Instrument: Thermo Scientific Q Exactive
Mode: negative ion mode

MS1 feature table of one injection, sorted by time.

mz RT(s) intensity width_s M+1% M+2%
246.981 372 2.1e5 2 - -
120.017 372 1.7e5 3 - -
263.097 372 1.2e5 2 - -
203.028 372 1.1e5 3 - -
267.090 372 1.0e5 2 - -
215.015 372 1.0e5 2 - -
313.104 372 9.9e4 2 - -
346.260 372 8.2e4 3 - -
140.036 372 5.5e4 3 - -
197.048 373 3.8e5 2 - -
265.075 373 2.7e5 2 - -
180.038 373 2.2e5 3 - -
299.006 373 2.2e5 3 - -
404.998 373 2.1e5 3 - -
328.984 373 1.9e5 4 - -
190.015 373 1.6e5 4 - -
442.992 373 1.5e5 2 - -
389.291 373 1.4e5 3 - -
155.032 373 1.3e5 2 - -
224.999 373 1.1e5 3 - -
390.001 373 4.0e5 3 - -
151.061 373 1.4e5 6 - -
307.998 374 3.8e5 3 - -
386.779 374 3.7e5 3 - -
365.032 374 2.3e5 11 - -
895.017 374 6.4e4 2 - -
731.012 375 3.6e5 3 - -
635.014 375 3.2e5 4 - -
171.027 375 2.3e5 5 - -
472.003 375 9.6e4 3 - -
364.060 375 9.0e4 3 - -
469.357 375 4.1e5 4 - -
510.024 375 1.9e5 3 - -
839.545 375 1.8e5 4 - -
813.015 375 9.5e4 4 - -
471.008 375 8.6e4 7 - -
447.035 375 8.0e4 4 - -
364.978 376 1.0e5 8 - -
591.024 376 2.5e5 10 - -
140.009 376 2.5e5 7 - -
